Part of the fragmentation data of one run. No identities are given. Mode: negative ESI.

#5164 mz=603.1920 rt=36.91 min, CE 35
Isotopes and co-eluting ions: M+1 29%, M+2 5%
pico 413.2255 intens. 145 / pico 431.2470 intens. 999 / pico 585.2728 intens. 152

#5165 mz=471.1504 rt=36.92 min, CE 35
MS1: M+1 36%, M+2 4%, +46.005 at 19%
pico 177.0088 intens. 72 / pico 189.0088 intens. 107 / pico 263.1541 intens. 999
pico 383.0291 intens. 53 / pico 389.1090 intens. 64 / pico 409.0555 intens. 64
pico 411.2161 intens. 114 / pico 425.1916 intens. 401 / pico 426.2927 intens. 62
pico 427.2836 intens. 293 / pico 429.2834 intens. 68 / pico 451.2944 intens. 114
pico 452.5290 intens. 65 / pico 453.2552 intens. 203

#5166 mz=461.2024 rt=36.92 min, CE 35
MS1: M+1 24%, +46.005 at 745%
pico 148.9596 intens. 105 / pico 191.0794 intens. 91 / pico 233.1402 intens. 259
pico 263.0918 intens. 53 / pico 293.1846 intens. 999 / pico 443.1083 intens. 133

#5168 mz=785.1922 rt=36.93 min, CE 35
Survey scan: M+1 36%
pico 267.1738 intens. 41 / pico 284.0919 intens. 266 / pico 285.1056 intens. 368
pico 286.1955 intens. 41 / pico 299.1128 intens. 227 / pico 327.1782 intens. 172
pico 339.2109 intens. 45 / pico 357.2078 intens. 51 / pico 591.2725 intens. 68
pico 609.3019 intens. 999 / pico 610.2889 intens. 245 / pico 659.2439 intens. 66

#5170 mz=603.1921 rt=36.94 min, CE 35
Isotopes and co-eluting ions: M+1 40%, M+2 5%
pico 413.2082 intens. 132 / pico 431.1757 intens. 999 / pico 585.2817 intens. 158

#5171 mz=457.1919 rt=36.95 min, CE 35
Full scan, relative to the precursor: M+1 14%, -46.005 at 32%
pico 163.0320 intens. 225 / pico 342.6921 intens. 43 / pico 411.2812 intens. 999

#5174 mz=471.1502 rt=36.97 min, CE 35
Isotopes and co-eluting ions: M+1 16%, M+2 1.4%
pico 263.1781 intens. 999 / pico 424.7232 intens. 77

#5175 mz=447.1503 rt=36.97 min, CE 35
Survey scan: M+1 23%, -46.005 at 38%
pico 401.2008 intens. 999

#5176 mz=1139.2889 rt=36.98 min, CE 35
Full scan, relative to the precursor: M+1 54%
pico 736.3789 intens. 778 / pico 785.0244 intens. 150 / pico 846.1370 intens. 260
pico 944.4778 intens. 161 / pico 1005.6198 intens. 730 / pico 1079.6447 intens. 238
pico 1091.8103 intens. 211 / pico 1121.0110 intens. 999 / pico 1121.7109 intens. 79

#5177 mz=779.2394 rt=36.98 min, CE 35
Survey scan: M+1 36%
pico 353.1534 intens. 999 / pico 391.3752 intens. 50 / pico 587.3215 intens. 198
pico 599.3583 intens. 58 / pico 617.2901 intens. 55 / pico 735.2635 intens. 59
pico 761.3647 intens. 67

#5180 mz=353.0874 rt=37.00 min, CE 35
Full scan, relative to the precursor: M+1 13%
pico 179.0252 intens. 42 / pico 190.9885 intens. 999

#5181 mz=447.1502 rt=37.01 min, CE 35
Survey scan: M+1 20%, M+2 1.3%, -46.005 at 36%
pico 401.2758 intens. 999

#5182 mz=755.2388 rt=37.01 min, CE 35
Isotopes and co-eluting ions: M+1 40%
pico 284.0799 intens. 138 / pico 285.0961 intens. 281 / pico 299.0815 intens. 149
pico 327.1372 intens. 112 / pico 353.2092 intens. 168 / pico 609.3034 intens. 999
pico 629.1309 intens. 44

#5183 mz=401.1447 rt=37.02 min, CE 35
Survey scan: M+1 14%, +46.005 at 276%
pico 161.0133 intens. 190 / pico 233.0907 intens. 79 / pico 269.1656 intens. 999
pico 293.1897 intens. 81

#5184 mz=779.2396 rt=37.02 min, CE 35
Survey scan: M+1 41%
pico 353.1863 intens. 999 / pico 455.1832 intens. 50 / pico 457.2393 intens. 48
pico 461.3986 intens. 67 / pico 485.3464 intens. 49 / pico 587.2807 intens. 498
pico 617.1824 intens. 92 / pico 647.4301 intens. 78 / pico 735.3389 intens. 199
pico 761.3581 intens. 81

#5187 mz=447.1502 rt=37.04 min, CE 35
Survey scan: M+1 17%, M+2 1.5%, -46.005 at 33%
pico 401.1975 intens. 999

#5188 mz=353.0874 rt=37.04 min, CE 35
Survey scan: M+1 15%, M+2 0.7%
pico 191.0118 intens. 999

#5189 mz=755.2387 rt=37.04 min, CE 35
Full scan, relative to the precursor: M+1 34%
pico 284.1294 intens. 183 / pico 285.0861 intens. 258 / pico 299.1216 intens. 118
pico 327.1041 intens. 95 / pico 353.1768 intens. 154 / pico 591.3251 intens. 65
pico 609.2401 intens. 999 / pico 629.2531 intens. 40

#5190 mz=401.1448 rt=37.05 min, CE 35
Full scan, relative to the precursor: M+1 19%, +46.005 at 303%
pico 161.0107 intens. 188 / pico 233.0556 intens. 73 / pico 269.0944 intens. 999
pico 293.0887 intens. 81

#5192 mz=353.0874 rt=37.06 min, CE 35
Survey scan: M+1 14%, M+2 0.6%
pico 191.0051 intens. 999

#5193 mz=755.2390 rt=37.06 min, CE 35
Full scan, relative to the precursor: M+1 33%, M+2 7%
pico 284.1245 intens. 174 / pico 285.1345 intens. 231 / pico 299.1199 intens. 98
pico 327.1483 intens. 107 / pico 353.1688 intens. 176 / pico 609.3289 intens. 999

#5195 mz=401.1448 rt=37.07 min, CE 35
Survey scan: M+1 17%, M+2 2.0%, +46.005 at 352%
pico 161.0187 intens. 221 / pico 233.0633 intens. 78 / pico 269.0813 intens. 999
pico 293.1155 intens. 62

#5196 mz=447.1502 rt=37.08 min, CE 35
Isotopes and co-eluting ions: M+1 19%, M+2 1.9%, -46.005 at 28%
pico 401.2347 intens. 234 / pico 402.2150 intens. 999 / pico 404.2532 intens. 54

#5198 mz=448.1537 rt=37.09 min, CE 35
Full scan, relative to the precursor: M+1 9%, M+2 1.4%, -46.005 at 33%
pico 402.2953 intens. 999

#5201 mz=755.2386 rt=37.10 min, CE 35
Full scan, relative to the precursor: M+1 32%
pico 284.0712 intens. 223 / pico 285.0312 intens. 375 / pico 286.1752 intens. 192
pico 299.2053 intens. 119 / pico 300.1771 intens. 91 / pico 327.1333 intens. 81
pico 328.1696 intens. 80 / pico 609.2553 intens. 520 / pico 610.2553 intens. 999
pico 630.3705 intens. 42 / pico 738.2930 intens. 43

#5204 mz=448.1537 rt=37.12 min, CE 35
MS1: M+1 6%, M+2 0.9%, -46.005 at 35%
pico 401.3436 intens. 135 / pico 402.2375 intens. 999

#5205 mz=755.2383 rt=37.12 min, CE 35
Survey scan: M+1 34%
pico 284.1413 intens. 193 / pico 285.0834 intens. 338 / pico 286.1086 intens. 201
pico 299.0768 intens. 126 / pico 300.1362 intens. 105 / pico 327.1946 intens. 95
pico 328.1720 intens. 81 / pico 357.2181 intens. 40 / pico 609.3755 intens. 494
pico 610.2766 intens. 999 / pico 738.2263 intens. 48

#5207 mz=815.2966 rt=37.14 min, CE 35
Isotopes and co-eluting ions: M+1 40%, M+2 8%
pico 283.9671 intens. 231 / pico 284.9847 intens. 350 / pico 299.1903 intens. 222
pico 353.0900 intens. 669 / pico 551.1565 intens. 134 / pico 609.3395 intens. 707
pico 623.1937 intens. 118 / pico 683.4478 intens. 141 / pico 728.5458 intens. 110
pico 752.6809 intens. 112 / pico 771.6031 intens. 495 / pico 778.1752 intens. 209
pico 796.4114 intens. 999 / pico 797.3278 intens. 305

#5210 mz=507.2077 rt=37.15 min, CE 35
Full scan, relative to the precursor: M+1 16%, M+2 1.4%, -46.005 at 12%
pico 461.2943 intens. 999

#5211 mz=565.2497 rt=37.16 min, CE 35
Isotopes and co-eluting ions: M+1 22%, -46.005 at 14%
pico 298.3018 intens. 47 / pico 329.2841 intens. 138 / pico 389.2422 intens. 333
pico 399.2616 intens. 154 / pico 415.3970 intens. 53 / pico 433.4894 intens. 118
pico 447.5009 intens. 70 / pico 478.2896 intens. 60 / pico 505.4721 intens. 92
pico 519.3196 intens. 660 / pico 521.3210 intens. 272 / pico 529.3271 intens. 207
pico 547.3740 intens. 999 / pico 550.0591 intens. 62

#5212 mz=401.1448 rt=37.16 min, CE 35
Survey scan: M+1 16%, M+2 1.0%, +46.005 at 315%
pico 160.9442 intens. 228 / pico 233.1299 intens. 76 / pico 269.0981 intens. 999
pico 270.1537 intens. 402 / pico 293.1040 intens. 81

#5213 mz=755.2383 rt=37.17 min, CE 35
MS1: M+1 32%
pico 284.0811 intens. 203 / pico 285.1367 intens. 451 / pico 286.0961 intens. 150
pico 299.2072 intens. 118 / pico 300.1846 intens. 87 / pico 327.0788 intens. 119
pico 328.1223 intens. 89 / pico 592.2325 intens. 46 / pico 609.2792 intens. 709
pico 610.2339 intens. 999 / pico 630.2794 intens. 68 / pico 738.4200 intens. 55

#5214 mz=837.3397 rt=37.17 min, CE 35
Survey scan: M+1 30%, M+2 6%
pico 363.1085 intens. 333 / pico 391.2905 intens. 416 / pico 401.3792 intens. 315
pico 481.5889 intens. 361 / pico 483.3101 intens. 999 / pico 658.9260 intens. 431
pico 673.0943 intens. 381 / pico 704.2625 intens. 417 / pico 705.3871 intens. 378
pico 790.2312 intens. 241 / pico 793.0223 intens. 358 / pico 793.7427 intens. 453
pico 818.1750 intens. 526 / pico 818.8080 intens. 402

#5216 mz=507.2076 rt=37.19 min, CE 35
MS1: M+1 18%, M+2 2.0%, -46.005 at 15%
pico 461.2904 intens. 999

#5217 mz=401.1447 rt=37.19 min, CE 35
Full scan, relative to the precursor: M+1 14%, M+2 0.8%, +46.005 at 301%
pico 160.9907 intens. 224 / pico 162.1097 intens. 76 / pico 233.0863 intens. 73
pico 269.1222 intens. 999 / pico 270.1915 intens. 595 / pico 293.0921 intens. 81
pico 294.2032 intens. 54

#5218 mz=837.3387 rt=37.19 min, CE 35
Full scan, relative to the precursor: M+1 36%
pico 363.3017 intens. 227 / pico 391.3260 intens. 560 / pico 401.3026 intens. 175
pico 433.7050 intens. 195 / pico 434.3174 intens. 217 / pico 483.4724 intens. 558
pico 612.1862 intens. 215 / pico 680.4973 intens. 210 / pico 690.4229 intens. 318
pico 704.6721 intens. 580 / pico 791.4274 intens. 199 / pico 793.6513 intens. 272
pico 818.5093 intens. 999 / pico 819.3355 intens. 859

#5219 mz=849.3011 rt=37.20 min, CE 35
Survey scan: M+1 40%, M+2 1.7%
pico 380.3067 intens. 85 / pico 417.1332 intens. 76 / pico 587.1061 intens. 144
pico 630.3740 intens. 77 / pico 671.7012 intens. 171 / pico 696.5309 intens. 123
pico 699.5722 intens. 112 / pico 717.6453 intens. 191 / pico 718.4938 intens. 86
pico 757.5552 intens. 236 / pico 787.3878 intens. 144 / pico 828.5027 intens. 999
pico 829.5860 intens. 602 / pico 831.5140 intens. 572

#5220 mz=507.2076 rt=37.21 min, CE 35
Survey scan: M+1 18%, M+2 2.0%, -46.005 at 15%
pico 461.2912 intens. 154 / pico 462.2693 intens. 999 / pico 464.3197 intens. 41

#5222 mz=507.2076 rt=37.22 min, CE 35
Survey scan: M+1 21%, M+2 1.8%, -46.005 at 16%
pico 461.2734 intens. 999

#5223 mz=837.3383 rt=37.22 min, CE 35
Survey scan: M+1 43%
pico 434.3442 intens. 238 / pico 483.4148 intens. 625 / pico 485.3115 intens. 260
pico 527.8809 intens. 268 / pico 645.2787 intens. 237 / pico 695.1102 intens. 420
pico 703.4109 intens. 244 / pico 704.2213 intens. 999 / pico 705.3627 intens. 526
pico 710.4002 intens. 332 / pico 793.4688 intens. 318 / pico 795.1962 intens. 240
pico 818.4185 intens. 790 / pico 819.6575 intens. 470

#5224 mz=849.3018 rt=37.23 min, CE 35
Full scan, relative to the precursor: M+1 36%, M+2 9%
pico 417.2446 intens. 75 / pico 446.3287 intens. 176 / pico 525.2055 intens. 113
pico 586.3755 intens. 110 / pico 640.3592 intens. 74 / pico 646.2958 intens. 105
pico 717.4586 intens. 78 / pico 761.3190 intens. 84 / pico 777.4498 intens. 98
pico 804.4191 intens. 132 / pico 805.3775 intens. 142 / pico 828.3945 intens. 999
pico 829.4674 intens. 644 / pico 831.3310 intens. 135

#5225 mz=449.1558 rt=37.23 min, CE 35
pico 401.2095 intens. 139 / pico 402.4686 intens. 422 / pico 403.2353 intens. 999

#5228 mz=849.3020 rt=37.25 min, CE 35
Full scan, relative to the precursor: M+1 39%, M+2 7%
pico 387.4180 intens. 65 / pico 401.3058 intens. 112 / pico 446.4123 intens. 133
pico 552.0714 intens. 86 / pico 568.5250 intens. 47 / pico 591.4747 intens. 86
pico 686.5298 intens. 91 / pico 696.4141 intens. 96 / pico 760.5707 intens. 107
pico 805.3254 intens. 125 / pico 828.3616 intens. 999 / pico 829.4818 intens. 657
pico 830.7054 intens. 102 / pico 831.3653 intens. 142

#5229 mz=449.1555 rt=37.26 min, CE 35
pico 401.2184 intens. 100 / pico 402.2332 intens. 181 / pico 403.3166 intens. 999

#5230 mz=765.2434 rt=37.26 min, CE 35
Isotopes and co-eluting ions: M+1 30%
pico 313.2921 intens. 70 / pico 325.2767 intens. 59 / pico 363.2820 intens. 999
pico 584.9974 intens. 63 / pico 597.5178 intens. 62 / pico 598.5438 intens. 54
pico 633.2133 intens. 69 / pico 647.5606 intens. 177 / pico 662.4994 intens. 60
pico 666.6507 intens. 86 / pico 721.3184 intens. 228 / pico 734.3306 intens. 56
pico 746.4098 intens. 305 / pico 747.4958 intens. 78

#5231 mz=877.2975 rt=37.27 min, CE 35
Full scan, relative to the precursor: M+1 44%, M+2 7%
pico 356.2162 intens. 269 / pico 387.2039 intens. 97 / pico 452.5353 intens. 92
pico 475.2827 intens. 999 / pico 520.1890 intens. 210 / pico 658.3608 intens. 103
pico 715.4659 intens. 116 / pico 744.1163 intens. 125 / pico 753.4560 intens. 103
pico 809.1397 intens. 165 / pico 833.4096 intens. 695 / pico 858.4046 intens. 406
pico 859.3716 intens. 179 / pico 861.9722 intens. 228

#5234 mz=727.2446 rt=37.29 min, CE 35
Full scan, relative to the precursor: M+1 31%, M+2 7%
pico 237.1434 intens. 130 / pico 469.3690 intens. 103 / pico 547.4413 intens. 177
pico 550.4139 intens. 328 / pico 551.1938 intens. 369 / pico 597.4217 intens. 108
pico 598.5773 intens. 151 / pico 604.6707 intens. 94 / pico 636.2931 intens. 95
pico 641.3907 intens. 141 / pico 665.3580 intens. 107 / pico 676.6215 intens. 137
pico 709.3132 intens. 999 / pico 718.6760 intens. 126

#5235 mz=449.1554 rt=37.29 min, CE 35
pico 401.2520 intens. 94 / pico 402.2229 intens. 140 / pico 403.1845 intens. 999

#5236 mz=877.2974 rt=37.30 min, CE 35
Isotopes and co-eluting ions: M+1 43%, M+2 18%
pico 355.2304 intens. 118 / pico 356.1635 intens. 98 / pico 369.2513 intens. 166
pico 440.1830 intens. 158 / pico 475.2604 intens. 999 / pico 522.1801 intens. 115
pico 587.8353 intens. 96 / pico 701.3211 intens. 182 / pico 811.0386 intens. 182
pico 817.3475 intens. 120 / pico 833.2878 intens. 696 / pico 840.0560 intens. 145
pico 858.2564 intens. 146 / pico 858.9508 intens. 106

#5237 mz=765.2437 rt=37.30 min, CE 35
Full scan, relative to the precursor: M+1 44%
pico 305.1736 intens. 176 / pico 363.0802 intens. 999 / pico 373.1866 intens. 378
pico 377.1157 intens. 250 / pico 585.1390 intens. 505 / pico 588.5630 intens. 201
pico 589.5624 intens. 239 / pico 629.3968 intens. 207 / pico 647.4844 intens. 613
pico 651.2764 intens. 360 / pico 657.7178 intens. 240 / pico 721.4766 intens. 168
pico 746.2576 intens. 251 / pico 747.5541 intens. 213

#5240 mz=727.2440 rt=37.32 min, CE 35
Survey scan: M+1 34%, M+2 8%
pico 285.0674 intens. 243 / pico 423.2409 intens. 280 / pico 433.2103 intens. 158
pico 481.5068 intens. 296 / pico 497.5093 intens. 169 / pico 507.4110 intens. 434
pico 509.1151 intens. 200 / pico 550.6201 intens. 553 / pico 565.3479 intens. 353
pico 636.3817 intens. 447 / pico 664.4453 intens. 310 / pico 679.3779 intens. 772
pico 708.9343 intens. 894 / pico 709.5613 intens. 999

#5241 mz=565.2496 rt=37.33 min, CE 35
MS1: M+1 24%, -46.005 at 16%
pico 308.2006 intens. 303 / pico 331.1655 intens. 193 / pico 385.1558 intens. 267
pico 403.3085 intens. 399 / pico 450.9567 intens. 133 / pico 478.7461 intens. 113
pico 486.2482 intens. 247 / pico 506.2251 intens. 111 / pico 519.5431 intens. 207
pico 520.4821 intens. 115 / pico 530.4380 intens. 319 / pico 536.1826 intens. 216
pico 547.5809 intens. 990 / pico 548.4112 intens. 999

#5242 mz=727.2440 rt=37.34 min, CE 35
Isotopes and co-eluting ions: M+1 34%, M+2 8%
pico 325.2180 intens. 531 / pico 326.0455 intens. 243 / pico 355.7916 intens. 387
pico 388.8554 intens. 166 / pico 481.4691 intens. 174 / pico 550.5554 intens. 288
pico 551.1949 intens. 519 / pico 570.3473 intens. 246 / pico 580.4814 intens. 250
pico 611.6371 intens. 584 / pico 623.6636 intens. 290 / pico 680.0750 intens. 209
pico 684.5027 intens. 999 / pico 710.2400 intens. 554

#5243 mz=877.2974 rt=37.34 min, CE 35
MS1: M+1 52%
pico 355.2613 intens. 78 / pico 356.1966 intens. 127 / pico 357.2682 intens. 79
pico 473.5308 intens. 104 / pico 475.3467 intens. 542 / pico 520.3447 intens. 135
pico 587.9735 intens. 90 / pico 606.3547 intens. 82 / pico 697.6417 intens. 85
pico 728.1673 intens. 62 / pico 790.4255 intens. 64 / pico 833.3364 intens. 999
pico 840.0773 intens. 94 / pico 858.7177 intens. 66

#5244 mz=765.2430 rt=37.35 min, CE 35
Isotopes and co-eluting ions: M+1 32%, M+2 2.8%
pico 325.2637 intens. 138 / pico 363.2224 intens. 999 / pico 390.3450 intens. 307
pico 401.2086 intens. 193 / pico 489.3506 intens. 159 / pico 491.4091 intens. 154
pico 573.5416 intens. 168 / pico 633.3539 intens. 321 / pico 677.4177 intens. 199
pico 705.5516 intens. 273 / pico 721.2536 intens. 219 / pico 729.4497 intens. 231
pico 746.3345 intens. 626 / pico 747.4153 intens. 560

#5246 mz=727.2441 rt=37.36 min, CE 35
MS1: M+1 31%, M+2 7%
pico 231.1690 intens. 482 / pico 285.0528 intens. 601 / pico 324.7273 intens. 446
pico 478.4409 intens. 469 / pico 481.3790 intens. 355 / pico 508.5006 intens. 287
pico 525.3876 intens. 999 / pico 545.5694 intens. 294 / pico 549.2441 intens. 274
pico 550.3491 intens. 704 / pico 651.3450 intens. 460 / pico 679.2778 intens. 480
pico 695.4282 intens. 540 / pico 709.3363 intens. 677

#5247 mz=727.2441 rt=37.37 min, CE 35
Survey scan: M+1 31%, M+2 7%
pico 325.1296 intens. 486 / pico 326.2890 intens. 265 / pico 453.2145 intens. 162
pico 481.4193 intens. 248 / pico 496.8825 intens. 143 / pico 541.7216 intens. 141
pico 552.3276 intens. 162 / pico 569.1786 intens. 858 / pico 613.6257 intens. 322
pico 666.6718 intens. 185 / pico 680.3951 intens. 144 / pico 684.4507 intens. 999
pico 709.4066 intens. 562 / pico 710.6254 intens. 727

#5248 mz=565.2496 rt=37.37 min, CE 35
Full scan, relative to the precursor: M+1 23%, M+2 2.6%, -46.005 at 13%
pico 185.0441 intens. 159 / pico 249.1086 intens. 448 / pico 252.0136 intens. 93
pico 346.9471 intens. 156 / pico 382.2005 intens. 171 / pico 404.2380 intens. 143
pico 433.2187 intens. 166 / pico 449.2937 intens. 151 / pico 478.8241 intens. 147
pico 506.5200 intens. 878 / pico 518.4008 intens. 116 / pico 520.4384 intens. 521
pico 530.3371 intens. 572 / pico 548.2170 intens. 999

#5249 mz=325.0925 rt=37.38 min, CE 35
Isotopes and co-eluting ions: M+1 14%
pico 100.9985 intens. 212 / pico 113.0059 intens. 134 / pico 119.0285 intens. 427
pico 142.9716 intens. 66 / pico 144.9969 intens. 47 / pico 159.0044 intens. 104
pico 161.0457 intens. 999 / pico 163.0492 intens. 225 / pico 187.0455 intens. 52

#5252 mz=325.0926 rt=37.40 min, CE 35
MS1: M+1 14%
pico 100.9669 intens. 150 / pico 112.9597 intens. 149 / pico 118.9337 intens. 416
pico 144.9186 intens. 68 / pico 158.9669 intens. 112 / pico 161.0512 intens. 999
pico 162.9649 intens. 179 / pico 187.0576 intens. 45

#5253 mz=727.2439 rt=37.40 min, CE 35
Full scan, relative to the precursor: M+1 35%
pico 325.2204 intens. 348 / pico 326.2415 intens. 189 / pico 341.2236 intens. 108
pico 347.2519 intens. 151 / pico 471.4194 intens. 236 / pico 481.3142 intens. 180
pico 525.4788 intens. 181 / pico 553.5420 intens. 161 / pico 566.2067 intens. 107
pico 613.5298 intens. 269 / pico 680.2869 intens. 198 / pico 684.3727 intens. 718
pico 709.2217 intens. 155 / pico 710.4388 intens. 999

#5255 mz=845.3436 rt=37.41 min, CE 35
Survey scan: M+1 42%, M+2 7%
pico 325.1995 intens. 999 / pico 326.2013 intens. 251 / pico 441.1400 intens. 58
pico 518.2025 intens. 63 / pico 519.5182 intens. 193 / pico 639.5875 intens. 121
pico 640.4758 intens. 158 / pico 725.5004 intens. 68 / pico 756.4105 intens. 113
pico 759.2921 intens. 76 / pico 800.0851 intens. 78 / pico 812.7076 intens. 65
pico 826.3531 intens. 87 / pico 827.4592 intens. 83

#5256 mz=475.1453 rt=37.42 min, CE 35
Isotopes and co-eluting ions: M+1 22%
pico 161.0108 intens. 75 / pico 175.1311 intens. 355 / pico 181.1581 intens. 192
pico 205.1081 intens. 149 / pico 299.0656 intens. 114 / pico 308.1149 intens. 155
pico 343.2748 intens. 384 / pico 357.3315 intens. 253 / pico 413.1513 intens. 128
pico 415.2316 intens. 999 / pico 429.2192 intens. 89 / pico 430.2098 intens. 116
pico 439.3666 intens. 178 / pico 457.2920 intens. 693

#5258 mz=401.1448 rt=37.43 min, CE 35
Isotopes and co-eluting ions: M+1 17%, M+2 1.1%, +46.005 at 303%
pico 125.0552 intens. 42 / pico 161.0143 intens. 183 / pico 233.0494 intens. 75
pico 269.1438 intens. 999 / pico 293.1477 intens. 64

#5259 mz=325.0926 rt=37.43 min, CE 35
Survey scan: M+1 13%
pico 100.9190 intens. 157 / pico 113.0363 intens. 157 / pico 118.9675 intens. 384
pico 142.9610 intens. 54 / pico 144.9403 intens. 77 / pico 158.9955 intens. 91
pico 160.9442 intens. 999 / pico 163.0305 intens. 158 / pico 187.0548 intens. 46

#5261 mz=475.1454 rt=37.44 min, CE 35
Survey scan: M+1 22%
pico 157.0823 intens. 123 / pico 159.0334 intens. 83 / pico 161.0137 intens. 96
pico 174.8925 intens. 232 / pico 205.1593 intens. 184 / pico 299.1550 intens. 151
pico 343.2498 intens. 243 / pico 357.2294 intens. 158 / pico 381.1809 intens. 109
pico 413.2289 intens. 175 / pico 415.2008 intens. 470 / pico 429.2079 intens. 74
pico 439.3659 intens. 65 / pico 457.3177 intens. 999

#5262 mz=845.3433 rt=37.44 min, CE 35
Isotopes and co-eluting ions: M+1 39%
pico 325.1518 intens. 999 / pico 326.1084 intens. 295 / pico 499.2316 intens. 63
pico 508.5703 intens. 68 / pico 510.3515 intens. 57 / pico 591.4351 intens. 71
pico 639.3822 intens. 96 / pico 680.4880 intens. 126 / pico 784.0350 intens. 91
pico 801.2809 intens. 73 / pico 813.3524 intens. 84 / pico 821.3135 intens. 58
pico 826.3286 intens. 123 / pico 827.3348 intens. 109

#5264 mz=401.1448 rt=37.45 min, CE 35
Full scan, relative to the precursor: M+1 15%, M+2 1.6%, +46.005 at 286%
pico 161.0119 intens. 213 / pico 233.0852 intens. 90 / pico 269.0796 intens. 999
pico 293.1063 intens. 87

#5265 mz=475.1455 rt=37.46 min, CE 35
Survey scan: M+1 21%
pico 156.9030 intens. 178 / pico 161.1041 intens. 156 / pico 175.0200 intens. 625
pico 205.1945 intens. 330 / pico 299.0192 intens. 142 / pico 337.3035 intens. 127
pico 343.3244 intens. 410 / pico 357.2742 intens. 272 / pico 381.2424 intens. 129
pico 413.2591 intens. 239 / pico 415.2091 intens. 999 / pico 429.3786 intens. 180
pico 439.2471 intens. 216 / pico 457.2234 intens. 933

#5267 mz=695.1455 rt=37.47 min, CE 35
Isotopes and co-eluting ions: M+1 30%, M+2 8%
pico 489.2704 intens. 189 / pico 518.2822 intens. 122 / pico 651.2999 intens. 999

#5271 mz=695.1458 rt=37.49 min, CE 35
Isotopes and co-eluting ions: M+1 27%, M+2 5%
pico 489.2889 intens. 230 / pico 651.2127 intens. 999

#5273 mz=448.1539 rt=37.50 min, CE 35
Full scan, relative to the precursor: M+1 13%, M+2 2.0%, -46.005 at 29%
pico 283.0678 intens. 44 / pico 285.1651 intens. 49 / pico 286.0335 intens. 50
pico 402.2091 intens. 999 / pico 404.2168 intens. 64

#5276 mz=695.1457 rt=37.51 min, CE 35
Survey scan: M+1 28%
pico 489.2272 intens. 263 / pico 651.2240 intens. 999

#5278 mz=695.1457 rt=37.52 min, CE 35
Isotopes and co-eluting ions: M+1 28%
pico 489.2552 intens. 91 / pico 490.3228 intens. 221 / pico 519.3306 intens. 46
pico 651.2983 intens. 298 / pico 652.3743 intens. 999

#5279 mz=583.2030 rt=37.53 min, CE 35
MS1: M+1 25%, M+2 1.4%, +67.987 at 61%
pico 359.2990 intens. 162 / pico 367.1422 intens. 200 / pico 374.9888 intens. 961
pico 406.8249 intens. 253 / pico 419.3191 intens. 347 / pico 420.3378 intens. 999
pico 421.2289 intens. 409 / pico 463.1566 intens. 198 / pico 497.5649 intens. 189
pico 539.6448 intens. 299 / pico 546.5989 intens. 306 / pico 564.3672 intens. 304
pico 565.1284 intens. 295 / pico 565.7643 intens. 288

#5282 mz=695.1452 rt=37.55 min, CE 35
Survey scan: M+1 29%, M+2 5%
pico 489.1952 intens. 251 / pico 490.1726 intens. 209 / pico 651.3158 intens. 710
pico 652.2433 intens. 999

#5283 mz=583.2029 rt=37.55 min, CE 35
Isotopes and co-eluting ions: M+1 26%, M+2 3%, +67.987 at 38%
pico 310.1069 intens. 71 / pico 391.3882 intens. 146 / pico 403.3323 intens. 205
pico 419.4101 intens. 109 / pico 420.2723 intens. 677 / pico 421.1877 intens. 999
pico 436.0421 intens. 108 / pico 438.3218 intens. 262 / pico 447.3622 intens. 74
pico 459.3060 intens. 103 / pico 463.3574 intens. 66 / pico 547.1245 intens. 135
pico 565.5052 intens. 240 / pico 569.0344 intens. 100

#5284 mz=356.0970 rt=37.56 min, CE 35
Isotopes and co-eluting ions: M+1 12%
pico 121.9689 intens. 154 / pico 126.9785 intens. 79 / pico 146.9502 intens. 48
pico 169.0417 intens. 184 / pico 171.0139 intens. 122 / pico 189.0595 intens. 999
pico 194.1285 intens. 56 / pico 195.1729 intens. 44 / pico 207.0725 intens. 173
pico 213.1280 intens. 420 / pico 214.1703 intens. 41 / pico 225.0748 intens. 271
pico 233.1154 intens. 84 / pico 269.1115 intens. 119

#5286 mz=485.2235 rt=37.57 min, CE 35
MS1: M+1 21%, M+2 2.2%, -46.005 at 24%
pico 439.2606 intens. 999

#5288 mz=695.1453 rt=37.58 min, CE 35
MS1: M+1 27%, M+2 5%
pico 489.2155 intens. 325 / pico 490.2318 intens. 177 / pico 531.1660 intens. 43
pico 651.2111 intens. 999 / pico 652.2554 intens. 879

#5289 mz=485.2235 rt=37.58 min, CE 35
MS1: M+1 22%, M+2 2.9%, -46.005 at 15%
pico 439.2777 intens. 999

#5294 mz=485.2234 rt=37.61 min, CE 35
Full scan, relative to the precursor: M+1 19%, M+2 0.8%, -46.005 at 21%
pico 439.3471 intens. 999

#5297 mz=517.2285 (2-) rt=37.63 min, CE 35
pico 164.0817 intens. 125 / pico 179.1135 intens. 255 / pico 191.1955 intens. 59
pico 205.1847 intens. 999 / pico 233.1396 intens. 393 / pico 277.0597 intens. 127
pico 293.0920 intens. 472 / pico 327.1785 intens. 164 / pico 337.2236 intens. 251
pico 365.2972 intens. 119 / pico 385.3101 intens. 141 / pico 473.4476 intens. 97
pico 485.3009 intens. 239 / pico 499.1805 intens. 65

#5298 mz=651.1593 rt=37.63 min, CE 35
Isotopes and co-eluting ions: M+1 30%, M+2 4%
pico 285.1641 intens. 629 / pico 327.1296 intens. 83 / pico 446.0617 intens. 72
pico 447.2161 intens. 135 / pico 489.1696 intens. 999 / pico 531.2211 intens. 125

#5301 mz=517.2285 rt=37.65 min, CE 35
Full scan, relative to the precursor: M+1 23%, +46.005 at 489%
pico 160.8319 intens. 88 / pico 164.0146 intens. 218 / pico 179.1624 intens. 221
pico 191.0490 intens. 216 / pico 205.1761 intens. 999 / pico 223.2414 intens. 83
pico 233.0901 intens. 464 / pico 293.0370 intens. 408 / pico 327.2750 intens. 120
pico 337.1965 intens. 222 / pico 365.2493 intens. 110 / pico 385.1669 intens. 203
pico 473.2510 intens. 74 / pico 485.2081 intens. 283

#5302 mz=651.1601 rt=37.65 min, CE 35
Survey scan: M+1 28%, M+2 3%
pico 285.1563 intens. 597 / pico 327.1562 intens. 76 / pico 446.2790 intens. 75
pico 447.2037 intens. 125 / pico 489.2391 intens. 999 / pico 531.2080 intens. 126

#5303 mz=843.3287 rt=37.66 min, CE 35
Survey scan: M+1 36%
pico 325.1760 intens. 999 / pico 378.0891 intens. 56 / pico 504.7628 intens. 67
pico 516.3026 intens. 249 / pico 517.3424 intens. 233 / pico 518.2039 intens. 54
pico 639.3516 intens. 53 / pico 667.4055 intens. 49 / pico 680.1912 intens. 79
pico 681.3359 intens. 85 / pico 727.5196 intens. 60 / pico 752.4703 intens. 51
pico 756.0441 intens. 62 / pico 824.6111 intens. 65

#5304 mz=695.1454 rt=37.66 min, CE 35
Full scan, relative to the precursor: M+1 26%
pico 329.1585 intens. 86 / pico 489.2429 intens. 75 / pico 490.2055 intens. 190
pico 491.3392 intens. 193 / pico 533.2654 intens. 43 / pico 651.2407 intens. 137
pico 652.4047 intens. 451 / pico 653.3497 intens. 999 / pico 679.4694 intens. 89

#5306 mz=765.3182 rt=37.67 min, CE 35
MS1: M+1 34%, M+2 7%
pico 325.1898 intens. 318 / pico 363.2596 intens. 50 / pico 429.1933 intens. 93
pico 447.4666 intens. 74 / pico 603.4193 intens. 406 / pico 657.3019 intens. 56
pico 675.1951 intens. 249 / pico 716.9730 intens. 51 / pico 719.2142 intens. 999
pico 720.4278 intens. 77 / pico 721.2712 intens. 167 / pico 743.5089 intens. 108
pico 746.9730 intens. 63 / pico 747.6622 intens. 52

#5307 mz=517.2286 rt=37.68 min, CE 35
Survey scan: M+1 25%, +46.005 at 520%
pico 161.0618 intens. 78 / pico 164.0265 intens. 156 / pico 179.0596 intens. 219
pico 191.0514 intens. 171 / pico 205.1582 intens. 999 / pico 233.0991 intens. 496
pico 277.0233 intens. 97 / pico 293.0590 intens. 626 / pico 327.2013 intens. 139
pico 337.2246 intens. 251 / pico 365.0309 intens. 67 / pico 385.3565 intens. 136
pico 473.4166 intens. 128 / pico 485.1774 intens. 328

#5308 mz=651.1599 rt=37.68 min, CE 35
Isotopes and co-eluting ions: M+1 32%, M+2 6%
pico 285.0812 intens. 639 / pico 327.0678 intens. 69 / pico 446.3311 intens. 70
pico 447.1912 intens. 133 / pico 489.2127 intens. 999 / pico 531.2355 intens. 140

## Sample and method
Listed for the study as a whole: Petroselinum crispum, blank sample
Instrument: LTQ-FT (Thermo Fisher Scientific)
Sample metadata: treatment: cultivation shelf grown, 34S labeled; tissue: shoot; cultivar: Paramount
Study: LC-MS analysis of parsley
Accession: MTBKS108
